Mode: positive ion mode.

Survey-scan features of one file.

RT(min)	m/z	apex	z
25.14	376.052	4.0e3	-
25.21	737.194	2.6e4	-
25.21	726.326	1.1e4	-
25.26	294.264	8.3e3	-
25.29	143.118	1.2e4	-
25.35	249.206	1.5e4	-
25.35	195.087	1.3e4	-
25.35	117.590	1.1e4	-
25.35	266.235	4.6e3	-
25.39	224.185	1.7e4	-
25.42	541.280	1.8e4	-
25.42	382.029	1.8e4	-
25.42	495.113	1.1e4	-
25.42	611.264	9.2e3	-
25.45	188.016	1.6e4	-
25.45	380.036	1.5e4	-
25.45	610.296	1.3e4	-
25.52	381.035	2.7e4	-
25.52	249.206	1.6e4	-
25.52	142.097	1.3e4	-
25.52	304.646	8.3e3	-
25.52	611.214	5.8e3	-
25.55	143.118	1.1e4	-
25.55	469.348	1.0e4	-
25.55	1140.652	9.5e3	-
25.55	1102.621	9.1e3	-
25.55	611.277	7.6e3	-
25.55	378.016	6.7e3	-
25.58	948.313	1.8e4	-
25.58	834.908	9.9e3	-
25.58	540.603	9.8e3	-
25.61	195.087	1.4e4	-
25.61	223.456	8.2e3	-
25.64	541.281	2.1e4	-
25.64	811.440	1.0e4	-
25.64	559.362	8.3e3	-
25.64	609.233	7.8e3	-
25.67	188.016	1.8e4	-
25.72	308.000	1.1e4	-
25.75	223.459	7.3e3	-
25.78	188.019	1.7e4	-
25.78	1132.736	9.1e3	-
25.81	812.415	1.1e4	-
25.84	143.118	1.1e4	-
25.84	493.116	1.0e4	-
25.87	810.954	8.0e3	-
25.90	382.029	2.1e4	-
25.90	249.206	2.0e4	-
25.95	224.185	1.6e4	-
25.95	188.021	7.8e3	-
25.95	657.266	5.9e3	-
25.98	198.185	1.1e4	-
25.98	223.453	6.7e3	-
26.01	381.035	2.4e4	-
26.01	241.074	1.0e4	-
26.01	611.264	8.7e3	-
26.01	559.362	8.3e3	-
26.01	376.021	7.9e3	-
26.01	819.417	7.0e3	-
26.01	405.459	5.7e3	-
26.04	188.019	1.8e4	-
26.04	539.624	1.4e4	-
26.04	142.097	1.2e4	-
26.04	811.876	8.8e3	-
26.07	359.751	1.5e4	-
26.07	539.611	1.4e4	-
26.07	1120.646	5.5e3	-
26.10	551.351	2.8e4	-
26.10	199.029	1.5e4	-
26.10	309.997	1.4e4	-
26.10	269.812	1.2e4	-
26.10	1123.597	9.1e3	-
26.13	811.902	1.0e4	-
26.13	143.118	8.9e3	-
26.13	1118.764	7.7e3	-
26.18	224.185	1.6e4	-
26.18	359.744	1.2e4	-
26.21	382.029	2.0e4	-
26.21	540.603	1.2e4	-
26.24	249.206	1.4e4	-
26.24	812.419	1.3e4	-
26.27	189.018	1.2e4	-
26.27	117.590	1.2e4	-
26.30	379.029	1.2e4	-
26.30	405.201	9.2e3	-
26.30	1132.738	8.5e3	-
26.34	360.150	8.0e3	-
26.37	224.012	9.9e3	-
26.41	308.000	1.2e4	-
26.44	195.087	9.7e3	-
26.44	726.345	8.6e3	-
26.44	217.040	5.9e3	-
26.47	1102.621	1.0e4	-
26.47	610.305	8.4e3	-
26.47	726.326	7.2e3	-
26.51	1140.653	1.2e4	-
26.53	207.159	1.1e4	-
26.53	304.646	8.3e3	-
26.57	304.634	1.8e4	-
26.57	309.997	1.2e4	-
26.57	391.284	1.1e4	-
26.59	249.206	1.5e4	-
26.64	269.810	1.1e4	-
26.64	117.590	1.0e4	-
26.64	810.952	5.8e3	-
26.67	1119.771	8.5e3	-
26.70	737.228	2.4e4	-
26.70	493.117	1.4e4	-
26.70	195.087	1.2e4	-
26.70	198.185	1.1e4	-
26.70	360.149	7.3e3	-
26.70	405.201	7.0e3	-
26.73	382.029	2.0e4	-
26.73	1495.837	1.8e4	-
26.73	223.460	1.3e4	-
26.73	380.041	1.2e4	-
26.73	142.097	9.4e3	-
26.78	541.281	2.5e4	-
26.78	188.016	1.8e4	-
26.78	495.114	1.0e4	-
26.81	235.173	1.0e4	-
26.84	308.000	1.3e4	-
26.84	143.118	1.3e4	-
26.84	241.074	1.2e4	-
26.84	189.017	1.1e4	-
26.84	612.289	1.0e4	-
26.84	811.439	8.5e3	-
26.90	381.035	2.7e4	-
26.90	380.036	1.4e4	-
26.90	304.646	9.9e3	-
26.93	195.087	1.1e4	-
26.93	834.406	1.1e4	-
26.96	224.185	1.7e4	-
26.96	189.018	1.2e4	-
27.00	142.097	1.2e4	-
27.03	1101.736	7.8e3	-
27.06	249.206	1.9e4	-
27.06	607.264	1.0e4	-
27.09	382.029	1.7e4	-
27.09	540.604	1.1e4	-
27.12	188.019	1.7e4	-
27.12	117.590	1.2e4	-
27.12	1124.601	9.1e3	-
27.12	1104.702	7.8e3	-
27.15	224.185	1.4e4	-
27.15	379.043	9.5e3	-
27.18	811.902	1.4e4	-
27.18	223.462	8.6e3	-
27.18	304.646	7.2e3	-
27.26	381.035	2.5e4	-
27.26	540.593	1.0e4	-
27.26	810.452	9.4e3	2
27.26	612.287	7.2e3	-
27.32	195.087	1.4e4	-
27.35	189.017	1.2e4	-
27.35	540.928	1.2e4	-
27.35	117.590	1.0e4	-
27.35	391.284	8.7e3	-
27.38	382.029	1.9e4	-
27.38	224.185	1.4e4	-
27.38	380.036	1.4e4	-
27.38	143.118	1.1e4	-
27.41	381.035	2.4e4	-
27.41	539.623	1.7e4	-
27.41	308.000	1.4e4	-
27.46	1140.652	1.2e4	-
27.46	559.362	9.8e3	-
27.49	188.019	1.9e4	-
27.49	405.451	7.3e3	-
27.49	376.022	6.9e3	-
27.52	610.260	2.9e4	-
27.55	304.634	1.8e4	-
27.55	198.185	1.2e4	-
27.58	610.305	8.5e3	-
27.58	1101.732	7.4e3	-
27.61	1121.730	1.3e4	-
27.61	405.208	9.4e3	-
27.64	610.296	1.4e4	-
27.64	235.173	6.7e3	-
27.71	541.280	2.5e4	-
27.74	223.463	1.1e4	-
27.74	188.021	8.6e3	-
27.74	1123.718	6.2e3	-
27.77	143.117	9.4e3	-
27.80	381.035	2.7e4	1
27.83	382.029	2.2e4	-
27.83	188.020	1.7e4	-
27.83	812.417	1.3e4	-
27.83	117.590	1.2e4	-
27.83	1133.742	1.0e4	-
27.83	142.097	9.7e3	-
27.83	235.186	6.8e3	-
27.86	379.043	8.1e3	-
27.86	304.645	7.2e3	-
27.86	810.954	5.9e3	-
27.91	224.185	1.6e4	-
27.91	189.017	9.3e3	-
27.91	266.235	6.5e3	-
27.94	559.362	1.1e4	-
27.97	609.234	9.3e3	-
